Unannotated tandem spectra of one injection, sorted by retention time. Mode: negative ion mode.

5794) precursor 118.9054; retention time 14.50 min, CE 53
{"data": {"50.3076": 810,"56.8200": 657,"82.4786": 754,"100.3567": 792,"111.9237": 1000}}

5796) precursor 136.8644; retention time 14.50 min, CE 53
{"data": {"91.9769": 192,"93.0355": 1000,"121.8249": 212,"136.8641": 783}}

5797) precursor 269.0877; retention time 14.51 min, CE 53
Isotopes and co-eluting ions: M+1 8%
{"data": {"57.0601": 333,"62.2899": 286,"63.8285": 305,"70.8319": 322,"71.5216": 275,"89.0250": 1000,"91.9764": 396,"133.7670": 409,"169.3430": 396,"193.3301": 350}}

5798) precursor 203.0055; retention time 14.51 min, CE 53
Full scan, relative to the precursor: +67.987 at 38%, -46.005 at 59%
{"data": {"90.1178": 471,"91.9746": 564,"109.0292": 432,"129.0056": 596,"157.0009": 1000,"173.1283": 482}}

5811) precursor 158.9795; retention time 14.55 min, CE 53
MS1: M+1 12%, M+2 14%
{"data": {"102.9898": 1000,"130.9848": 634,"156.0688": 31,"158.9805": 31}}

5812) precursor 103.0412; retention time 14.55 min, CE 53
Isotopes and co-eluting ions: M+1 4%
{"data": {"56.9203": 317,"57.0343": 583,"59.0136": 982,"73.0297": 956,"74.9940": 485,"103.0412": 1000}}

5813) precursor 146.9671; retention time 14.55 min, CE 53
{"data": {"61.9882": 1000,"65.9053": 40,"87.9260": 68,"91.9736": 49,"100.0769": 40,"102.9497": 88,"110.0623": 40}}

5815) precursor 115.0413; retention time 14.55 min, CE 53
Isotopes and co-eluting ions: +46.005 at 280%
{"data": {"51.6993": 847,"67.7967": 1000,"74.4361": 966,"93.8198": 964}}

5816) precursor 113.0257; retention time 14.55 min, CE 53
{"data": {"68.9958": 1000,"85.0304": 94,"86.0423": 64,"93.0799": 71,"109.8693": 83,"113.0250": 70}}

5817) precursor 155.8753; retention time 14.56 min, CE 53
{"data": {"57.9754": 1000,"60.2001": 136,"63.9411": 148,"65.7621": 160,"68.5157": 143,"76.5981": 189,"90.6978": 169}}

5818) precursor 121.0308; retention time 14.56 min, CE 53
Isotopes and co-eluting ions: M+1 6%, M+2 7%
{"data": {"60.2461": 188,"98.1816": 204,"121.0311": 1000}}

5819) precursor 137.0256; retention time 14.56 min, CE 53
{"data": {"61.9435": 247,"70.9576": 218,"88.0752": 227,"91.9755": 269,"93.0355": 1000}}

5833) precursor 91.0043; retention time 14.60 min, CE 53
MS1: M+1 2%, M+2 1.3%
{"data": {"51.9666": 992,"61.0298": 1000,"75.0440": 985,"84.9276": 927}}

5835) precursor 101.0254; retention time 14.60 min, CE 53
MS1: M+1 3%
{"data": {"59.0138": 1000,"69.9404": 753,"73.0294": 976,"101.0258": 923}}

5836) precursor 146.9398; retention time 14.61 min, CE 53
{"data": {"61.9882": 1000,"89.0253": 84,"94.9852": 47,"102.9505": 65}}

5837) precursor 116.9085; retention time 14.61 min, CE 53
{"data": {"59.0137": 326,"71.0508": 282,"73.0297": 392,"81.0565": 271,"99.9268": 1000}}

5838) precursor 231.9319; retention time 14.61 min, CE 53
{"data": {"52.9039": 631,"91.9719": 574,"99.9266": 1000,"104.8033": 667,"109.5895": 680,"128.7544": 708,"167.3591": 697}}

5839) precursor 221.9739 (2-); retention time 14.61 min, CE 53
{"data": {"56.8984": 198,"79.5926": 247,"79.9577": 1000,"88.1270": 259,"100.0258": 286,"115.9987": 225,"122.4647": 270,"133.4643": 274,"240.0426": 664}}

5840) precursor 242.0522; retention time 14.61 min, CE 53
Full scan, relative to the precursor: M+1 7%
{"data": {"67.0556": 224,"70.9255": 233,"78.9596": 1000,"79.8704": 239,"90.1132": 261,"154.0870": 237}}

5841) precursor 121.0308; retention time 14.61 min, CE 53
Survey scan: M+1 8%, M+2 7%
{"data": {"61.9882": 376,"66.0349": 311,"91.9727": 1000,"94.0308": 563}}

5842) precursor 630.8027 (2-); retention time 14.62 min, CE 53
{"data": {"91.9729": 1000,"92.5829": 388,"366.8335": 494,"449.6909": 435,"630.8044": 609,"791.4136": 449,"819.8135": 510}}

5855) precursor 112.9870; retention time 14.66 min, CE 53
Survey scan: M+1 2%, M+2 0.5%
{"data": {"63.1818": 60,"68.9957": 1000,"71.2945": 54,"77.3140": 61,"78.7414": 68,"84.9737": 58,"92.3897": 61}}

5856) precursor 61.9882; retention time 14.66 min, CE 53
{"data": {"61.9883": 1000}}

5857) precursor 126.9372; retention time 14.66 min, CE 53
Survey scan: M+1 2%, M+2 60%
{"data": {"60.0154": 288,"81.9578": 268,"82.9464": 1000,"104.0153": 262}}

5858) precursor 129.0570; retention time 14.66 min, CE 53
{"data": {"60.8400": 348,"84.9436": 1000}}

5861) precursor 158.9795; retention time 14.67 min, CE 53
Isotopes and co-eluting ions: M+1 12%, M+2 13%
{"data": {"69.4623": 163,"96.3525": 196,"103.9907": 955,"110.8997": 226,"131.9859": 1000}}

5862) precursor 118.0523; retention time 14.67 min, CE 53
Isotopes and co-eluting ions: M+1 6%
{"data": {"72.0093": 546,"74.0248": 1000,"91.9761": 479,"92.9984": 398}}

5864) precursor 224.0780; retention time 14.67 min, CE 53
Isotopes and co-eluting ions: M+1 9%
{"data": {"53.3841": 746,"53.7186": 756,"71.7697": 900,"79.6808": 1000,"81.0982": 880,"83.2941": 811,"94.8949": 961,"114.8361": 966,"122.0586": 960,"146.5601": 885}}

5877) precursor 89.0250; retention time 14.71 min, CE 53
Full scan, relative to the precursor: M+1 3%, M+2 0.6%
{"data": {"71.0140": 29,"87.0094": 24,"89.0252": 1000}}

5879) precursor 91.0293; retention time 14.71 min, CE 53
{"data": {"52.1962": 269,"91.0297": 1000}}

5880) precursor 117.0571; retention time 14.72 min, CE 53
{"data": {"59.0137": 338,"71.0500": 466,"91.9756": 499,"99.9270": 1000,"117.0575": 671}}

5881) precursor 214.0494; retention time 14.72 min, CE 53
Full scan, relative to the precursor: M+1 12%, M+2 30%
{"data": {"54.6928": 772,"64.3893": 925,"101.8190": 917,"198.6183": 1000}}

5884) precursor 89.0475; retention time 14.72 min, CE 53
{"data": {"71.0139": 1000,"87.0094": 650}}

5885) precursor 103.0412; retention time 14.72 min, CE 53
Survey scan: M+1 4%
{"data": {"71.6303": 659,"80.9046": 1000}}

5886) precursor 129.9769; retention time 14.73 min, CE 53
{"data": {"52.3584": 328,"60.5246": 364,"61.9883": 1000,"89.6283": 417}}

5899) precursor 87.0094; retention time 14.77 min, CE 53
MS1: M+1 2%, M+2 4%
{"data": {"58.5510": 163,"74.9450": 171,"83.2952": 171,"87.0093": 1000}}

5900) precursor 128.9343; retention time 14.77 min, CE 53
{"data": {"75.4503": 342,"84.9437": 1000,"103.7152": 344,"103.7221": 319,"107.9977": 446}}

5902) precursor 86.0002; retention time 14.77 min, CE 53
{"data": {"51.1586": 283,"56.3369": 266,"64.3349": 289,"65.9856": 262,"82.5321": 344,"86.0002": 1000}}

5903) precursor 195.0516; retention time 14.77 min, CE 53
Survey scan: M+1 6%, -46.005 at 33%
{"data": {"59.0136": 678,"75.0092": 1000,"91.0774": 493,"195.0517": 839}}

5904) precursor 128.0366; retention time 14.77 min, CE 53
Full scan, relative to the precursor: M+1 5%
{"data": {"50.1993": 314,"54.0410": 314,"66.1968": 347,"95.9255": 357,"109.4384": 338,"111.5110": 325,"128.0365": 1000}}

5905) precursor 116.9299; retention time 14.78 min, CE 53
{"data": {"71.0505": 511,"91.9748": 482,"99.9267": 931,"116.9300": 1000}}

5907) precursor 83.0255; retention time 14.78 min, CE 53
{"data": {"51.1334": 306,"51.5695": 351,"79.8369": 450,"83.0256": 1000}}

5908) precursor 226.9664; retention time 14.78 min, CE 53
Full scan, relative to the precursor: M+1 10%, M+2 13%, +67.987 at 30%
{"data": {"81.0131": 558,"86.0741": 578,"102.9899": 1000,"130.9858": 746,"131.1678": 846}}

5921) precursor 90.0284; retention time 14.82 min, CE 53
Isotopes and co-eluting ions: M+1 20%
{"data": {"63.9521": 47,"66.4475": 46,"68.4800": 47,"68.5237": 42,"68.9371": 41,"79.3623": 43,"90.0284": 1000}}

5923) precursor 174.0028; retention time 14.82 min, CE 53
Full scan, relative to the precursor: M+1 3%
{"data": {"50.7124": 44,"61.9883": 1000,"63.8717": 44,"95.2491": 45,"100.1691": 44,"124.9825": 52,"159.6163": 55}}

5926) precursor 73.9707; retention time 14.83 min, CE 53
{"data": {"58.6983": 821,"61.0385": 872,"62.7949": 786,"64.4298": 807,"64.6925": 756,"65.1557": 769,"68.3983": 769,"70.0692": 738,"70.5111": 1000,"72.0561": 758}}

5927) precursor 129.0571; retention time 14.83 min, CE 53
{"data": {"74.9940": 540,"81.9367": 182,"85.0664": 320,"91.9945": 194,"102.9897": 1000}}

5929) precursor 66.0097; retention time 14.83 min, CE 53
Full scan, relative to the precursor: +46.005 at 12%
{"data": {"51.7188": 63,"52.7854": 56,"66.0097": 1000}}

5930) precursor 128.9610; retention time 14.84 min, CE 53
{"data": {"50.6692": 430,"63.9466": 436,"69.7561": 522,"71.1145": 437,"84.9438": 1000,"101.4976": 591}}

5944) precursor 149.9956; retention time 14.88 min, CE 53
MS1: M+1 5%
{"data": {"52.8769": 731,"53.6189": 971,"55.0112": 830,"56.0766": 799,"62.1753": 868,"63.6906": 1000,"70.4687": 913,"100.3290": 973,"131.9271": 988,"134.4612": 936}}

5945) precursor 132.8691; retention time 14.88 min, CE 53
{"data": {"55.9073": 59,"65.0484": 63,"85.0935": 60,"127.0236": 70,"132.8692": 1000}}

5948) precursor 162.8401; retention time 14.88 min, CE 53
{"data": {"52.8466": 281,"66.6460": 316,"81.1926": 266,"90.3343": 322,"101.3024": 330,"111.9102": 370,"117.6042": 278,"162.8401": 1000}}

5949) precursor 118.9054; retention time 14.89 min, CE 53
{"data": {"74.5660": 868,"79.5801": 866,"95.2615": 1000}}

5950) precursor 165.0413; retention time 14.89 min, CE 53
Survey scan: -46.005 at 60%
{"data": {"55.3025": 1000,"66.5474": 850,"91.4081": 920,"95.3780": 976,"114.2207": 916}}

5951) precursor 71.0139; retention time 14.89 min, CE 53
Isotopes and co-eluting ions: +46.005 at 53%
{"data": {"66.7027": 427,"71.0140": 1000}}

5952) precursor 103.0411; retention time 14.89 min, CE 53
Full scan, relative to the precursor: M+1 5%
{"data": {"74.0248": 1000,"96.4165": 878,"99.2489": 985}}

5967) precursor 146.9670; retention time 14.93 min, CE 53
{"data": {"58.9586": 51,"61.9883": 1000,"65.9970": 46,"87.9261": 76,"89.0249": 90,"91.9759": 65,"101.0910": 51}}

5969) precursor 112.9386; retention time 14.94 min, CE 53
{"data": {"68.9960": 1000,"79.9578": 287,"96.9937": 76,"112.9388": 331}}

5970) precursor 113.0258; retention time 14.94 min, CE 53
{"data": {"68.9958": 1000,"79.9578": 282,"85.0303": 78,"87.8654": 64,"94.9438": 71}}

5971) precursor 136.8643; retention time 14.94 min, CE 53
{"data": {"93.0354": 1000,"136.8645": 477}}

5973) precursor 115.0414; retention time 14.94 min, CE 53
{"data": {"55.7815": 942,"58.4934": 942,"79.0735": 927,"79.2632": 1000}}

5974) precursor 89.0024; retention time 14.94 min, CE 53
{"data": {"71.0139": 1000,"87.0091": 522}}

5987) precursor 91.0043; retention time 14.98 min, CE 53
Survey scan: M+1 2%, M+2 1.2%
{"data": {"60.1263": 1000,"62.9227": 627,"85.7374": 732}}

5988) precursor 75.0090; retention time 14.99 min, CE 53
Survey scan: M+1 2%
{"data": {"54.8929": 67,"71.5300": 78,"73.2237": 67,"75.0090": 1000}}

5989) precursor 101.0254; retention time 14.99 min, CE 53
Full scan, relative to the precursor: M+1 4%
{"data": {"59.0137": 1000,"71.0140": 467,"73.0297": 937,"78.9673": 506,"101.0254": 465}}

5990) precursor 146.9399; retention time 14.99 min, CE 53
{"data": {"61.9882": 1000,"78.0774": 32,"87.9259": 39,"89.0252": 48,"102.9502": 43}}

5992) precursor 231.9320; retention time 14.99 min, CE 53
{"data": {"63.0730": 862,"79.9938": 772,"99.9269": 1000,"177.9952": 875,"186.9044": 998}}

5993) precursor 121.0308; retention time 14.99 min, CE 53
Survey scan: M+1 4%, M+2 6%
{"data": {"63.3687": 196,"76.9332": 214,"80.6772": 180,"93.6444": 240,"121.0308": 1000}}

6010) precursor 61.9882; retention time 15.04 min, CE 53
{"data": {"61.9883": 1000}}

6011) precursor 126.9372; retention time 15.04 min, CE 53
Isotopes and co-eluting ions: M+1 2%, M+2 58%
{"data": {"53.2544": 334,"54.9450": 311,"66.4249": 381,"74.8578": 328,"82.9466": 1000,"85.7846": 420,"95.1414": 346,"102.7178": 399}}

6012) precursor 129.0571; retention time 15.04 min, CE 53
{"data": {"59.0714": 435,"66.8825": 484,"84.9102": 616,"84.9436": 1000}}

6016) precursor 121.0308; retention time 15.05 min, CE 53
{"data": {"59.8003": 411,"61.9882": 1000,"94.0306": 974}}

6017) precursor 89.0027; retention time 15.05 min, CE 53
{"data": {"71.0139": 1000,"87.0095": 556}}

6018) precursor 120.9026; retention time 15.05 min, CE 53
{"data": {"85.1017": 956,"90.1016": 1000}}

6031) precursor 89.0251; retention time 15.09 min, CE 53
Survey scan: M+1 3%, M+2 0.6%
{"data": {"71.0138": 29,"87.0094": 21,"89.0251": 1000}}

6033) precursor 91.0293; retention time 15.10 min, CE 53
{"data": {"63.3103": 554,"68.6714": 676,"71.3574": 497,"75.6556": 546,"83.9850": 602,"89.3642": 579,"91.0298": 1000}}

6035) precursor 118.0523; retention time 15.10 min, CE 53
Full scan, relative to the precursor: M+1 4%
{"data": {"74.0249": 1000,"76.2629": 416,"99.4721": 475,"110.6241": 497,"113.1170": 474}}

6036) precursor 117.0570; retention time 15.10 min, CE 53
{"data": {"59.0139": 669,"73.0297": 507,"99.9266": 1000,"117.0571": 879}}

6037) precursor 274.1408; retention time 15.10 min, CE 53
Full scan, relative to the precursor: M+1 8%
{"data": {"64.0313": 621,"71.0372": 540,"71.9389": 583,"163.8504": 791,"247.9184": 684,"259.8546": 675,"274.1402": 1000}}

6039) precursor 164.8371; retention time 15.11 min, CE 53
{"data": {"59.9603": 826,"66.7715": 862,"68.6628": 797,"75.0087": 819,"78.7014": 785,"103.3905": 850,"129.2623": 846,"148.4701": 1000,"162.8483": 988}}

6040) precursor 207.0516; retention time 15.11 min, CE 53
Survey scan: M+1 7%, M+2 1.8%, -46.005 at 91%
{"data": {"52.7034": 905,"67.2675": 953,"72.9228": 841,"91.9743": 1000,"131.2061": 1000,"169.2709": 983}}

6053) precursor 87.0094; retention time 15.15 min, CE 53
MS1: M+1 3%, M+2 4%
{"data": {"59.0827": 186,"59.7031": 228,"59.7493": 220,"68.5726": 272,"82.4112": 235,"84.5113": 220,"87.0094": 1000}}

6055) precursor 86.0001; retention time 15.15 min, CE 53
{"data": {"55.4240": 336,"56.1359": 327,"56.2246": 408,"59.0432": 363,"64.1183": 378,"86.0006": 1000}}

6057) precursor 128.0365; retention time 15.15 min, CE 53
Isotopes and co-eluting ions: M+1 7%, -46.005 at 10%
{"data": {"58.9036": 485,"60.4111": 424,"60.6729": 482,"62.3868": 525,"67.3270": 496,"71.7960": 453,"73.6635": 502,"82.5599": 529,"99.0473": 610,"128.0367": 1000}}

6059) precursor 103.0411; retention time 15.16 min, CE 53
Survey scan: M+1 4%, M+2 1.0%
{"data": {"50.0812": 740,"70.5760": 810,"71.5458": 856,"97.9858": 1000}}

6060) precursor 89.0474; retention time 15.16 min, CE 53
{"data": {"71.0140": 1000,"87.0093": 560}}

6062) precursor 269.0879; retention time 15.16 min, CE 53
{"data": {"89.0252": 581,"91.9760": 1000,"104.0916": 466,"108.1221": 494}}

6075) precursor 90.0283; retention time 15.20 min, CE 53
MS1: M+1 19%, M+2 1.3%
{"data": {"53.1116": 50,"55.6437": 50,"59.9680": 46,"77.0784": 51,"90.0284": 1000}}

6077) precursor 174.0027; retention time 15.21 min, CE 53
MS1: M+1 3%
{"data": {"60.9608": 39,"61.9882": 1000,"89.0250": 56,"91.9755": 61}}

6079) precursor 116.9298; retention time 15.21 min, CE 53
{"data": {"71.0128": 311,"71.0505": 384,"99.9270": 1000,"116.9301": 830}}

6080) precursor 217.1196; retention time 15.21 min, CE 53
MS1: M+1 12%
{"data": {"52.9112": 385,"128.8853": 482,"145.0992": 1000,"151.1642": 547,"183.0744": 515,"186.0486": 467,"217.1196": 916}}

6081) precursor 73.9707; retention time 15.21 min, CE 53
{"data": {"51.3450": 696,"63.7976": 865,"65.0611": 867,"66.4537": 836,"73.9709": 1000}}

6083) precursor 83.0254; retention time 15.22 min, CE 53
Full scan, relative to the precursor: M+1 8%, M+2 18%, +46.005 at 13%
{"data": {"56.4376": 405,"63.1535": 446,"67.2339": 433,"77.9719": 458,"79.2246": 485,"83.0255": 1000}}

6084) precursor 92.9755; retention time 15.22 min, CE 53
{"data": {"56.9106": 1000,"71.0401": 994}}

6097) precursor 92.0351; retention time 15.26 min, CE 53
{"data": {"54.0577": 44,"57.6133": 46,"59.1428": 45,"61.9532": 42,"86.2327": 49,"92.0352": 1000}}

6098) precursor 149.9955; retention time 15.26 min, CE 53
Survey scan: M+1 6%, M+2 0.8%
{"data": {"56.4175": 725,"61.5811": 791,"69.9591": 911,"80.4852": 758,"91.9764": 836,"149.9957": 1000}}

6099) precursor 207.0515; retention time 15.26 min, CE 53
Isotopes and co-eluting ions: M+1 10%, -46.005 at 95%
{"data": {"51.7618": 920,"53.4682": 699,"104.8239": 911,"113.7477": 904,"119.5178": 912,"123.7054": 896,"140.2980": 933,"163.9647": 1000}}

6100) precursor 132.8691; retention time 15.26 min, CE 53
{"data": {"73.2368": 117,"105.7067": 128,"132.8690": 1000}}

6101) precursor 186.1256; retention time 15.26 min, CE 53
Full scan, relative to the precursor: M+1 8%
{"data": {"53.0143": 51,"53.0263": 50,"91.9750": 70,"97.9055": 60,"127.0743": 53,"186.1255": 1000}}

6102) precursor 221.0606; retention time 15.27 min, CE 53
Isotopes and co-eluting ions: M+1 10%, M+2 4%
{"data": {"55.9413": 330,"120.0133": 476,"134.0292": 549,"221.0612": 1000}}

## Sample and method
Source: Rattus norvegicus
Acquired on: Thermo Q Exactive Orbitrap
Study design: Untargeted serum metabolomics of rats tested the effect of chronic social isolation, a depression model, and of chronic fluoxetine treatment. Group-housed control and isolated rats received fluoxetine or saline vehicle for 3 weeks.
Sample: treatment: fluoxetine; material: serum; time: 3 weeks treatment; dose: 15 mg/kg/day; health: control (group housed)
Project: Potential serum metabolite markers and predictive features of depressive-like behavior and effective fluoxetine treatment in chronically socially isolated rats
